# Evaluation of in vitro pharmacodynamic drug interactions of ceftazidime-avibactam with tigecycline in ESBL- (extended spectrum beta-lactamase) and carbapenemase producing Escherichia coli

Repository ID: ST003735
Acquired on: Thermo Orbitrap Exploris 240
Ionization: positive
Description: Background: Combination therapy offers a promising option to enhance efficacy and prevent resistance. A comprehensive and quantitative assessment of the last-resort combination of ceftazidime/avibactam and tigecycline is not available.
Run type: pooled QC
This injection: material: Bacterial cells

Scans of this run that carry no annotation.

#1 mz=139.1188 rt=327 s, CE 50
92.1101; 100,
74.0865; 17,
47.0531; 10,
44.0485; 3,
139.1187; 2

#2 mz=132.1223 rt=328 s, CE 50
86.0963; 100,
69.0697; 15,
44.0494; 9,
41.0386; 1

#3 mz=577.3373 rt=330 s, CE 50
228.1711; 100,
211.1456; 72,
120.0809; 56,
86.0602; 56,
72.0808; 54

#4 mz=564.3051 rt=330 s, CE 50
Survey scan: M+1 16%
70.0651; 100,
330.1948; 32,
301.1364; 29,
173.1299; 28

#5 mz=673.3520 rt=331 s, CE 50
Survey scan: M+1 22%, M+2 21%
100.9370; 100,
73.0943; 99,
286.2788; 98,
407.9149; 92

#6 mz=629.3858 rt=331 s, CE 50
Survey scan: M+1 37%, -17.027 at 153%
70.0650; 100,
133.9639; 40,
195.2204; 37,
147.9844; 36

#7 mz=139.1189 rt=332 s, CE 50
92.1101; 100,
74.0865; 21,
47.0531; 13,
44.0486; 4,
139.1196; 2

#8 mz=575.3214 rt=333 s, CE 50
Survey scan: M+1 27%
209.1287; 100,
226.1559; 94,
125.0709; 56,
70.0651; 54,
84.0807; 47,
86.0972; 36,
253.1136; 33

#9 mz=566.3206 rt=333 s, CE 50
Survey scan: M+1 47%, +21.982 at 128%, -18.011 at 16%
228.4290; 100,
228.3972; 37,
72.0807; 25,
70.0651; 17,
86.0965; 11,
82.4120; 11,
86.8242; 10,
72.6533; 9,
64.3476; 9

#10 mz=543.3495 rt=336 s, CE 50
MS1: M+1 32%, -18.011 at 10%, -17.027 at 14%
226.1553; 100,
70.0652; 58,
209.1291; 52,
125.0715; 43,
115.0391; 31,
171.0732; 28

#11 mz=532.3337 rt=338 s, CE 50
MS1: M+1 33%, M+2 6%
70.0649; 100,
116.0707; 66,
72.0813; 50,
215.1401; 49,
173.0149; 40

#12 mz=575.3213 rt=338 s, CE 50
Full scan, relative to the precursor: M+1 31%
209.1295; 100,
226.1552; 89,
70.0651; 55,
125.0712; 43,
72.0812; 36,
97.9695; 31

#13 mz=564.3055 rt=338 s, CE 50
70.0651; 100,
215.1380; 69,
116.0710; 66,
277.9627; 40,
258.3159; 40

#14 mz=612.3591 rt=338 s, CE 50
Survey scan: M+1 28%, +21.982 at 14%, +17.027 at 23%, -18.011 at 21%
70.0653; 100,
86.0966; 91,
72.0809; 89,
187.1069; 70,
159.1143; 66,
443.0205; 45,
306.0757; 42,
82.9795; 35

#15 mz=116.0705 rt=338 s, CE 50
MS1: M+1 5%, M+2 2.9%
70.0650; 100,
116.0705; 21

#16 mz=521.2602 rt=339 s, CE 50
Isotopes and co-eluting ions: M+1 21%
86.0964; 100,
148.1831; 26,
156.1107; 23,
77.0530; 22

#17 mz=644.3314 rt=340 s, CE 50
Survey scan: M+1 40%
173.1285; 100,
72.0808; 54,
539.8487; 36,
385.9673; 35,
393.1409; 31

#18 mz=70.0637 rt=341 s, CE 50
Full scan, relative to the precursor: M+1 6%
70.0650; 100,
43.0541; 1,
68.0495; 1

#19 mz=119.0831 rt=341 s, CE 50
60.0762; 100,
59.0729; 75,
59.0685; 51,
58.0650; 41

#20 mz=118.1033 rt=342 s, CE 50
59.0728; 100,
58.0650; 47

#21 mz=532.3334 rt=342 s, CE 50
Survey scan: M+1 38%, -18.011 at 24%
228.4298; 100,
228.3976; 47,
70.0651; 30,
198.2719; 15,
108.1211; 15,
130.6092; 15,
98.9756; 12,
90.6492; 12,
154.4323; 11

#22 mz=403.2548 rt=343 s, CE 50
228.4075; 100,
228.4365; 76,
84.0810; 40,
189.1027; 34

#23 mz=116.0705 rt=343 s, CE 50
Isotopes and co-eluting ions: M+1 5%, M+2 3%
70.0650; 100,
116.0705; 20

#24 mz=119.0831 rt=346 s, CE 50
60.0762; 100,
59.0729; 74,
59.0685; 57,
58.0651; 39

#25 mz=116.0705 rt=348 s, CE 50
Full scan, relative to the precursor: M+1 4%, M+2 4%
70.0650; 100,
116.0705; 20

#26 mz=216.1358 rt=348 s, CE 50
70.0650; 100,
71.0683; 58,
72.0806; 2

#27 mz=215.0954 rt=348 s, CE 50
70.0650; 100,
72.0807; 1,
116.0706; 1

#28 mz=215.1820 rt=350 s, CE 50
70.0650; 100,
72.0807; 1

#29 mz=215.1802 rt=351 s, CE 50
70.0650; 100,
72.0806; 1

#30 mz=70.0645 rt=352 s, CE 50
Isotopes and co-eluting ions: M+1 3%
70.0650; 100,
43.0542; 1,
68.0493; 1,
41.0384; 1
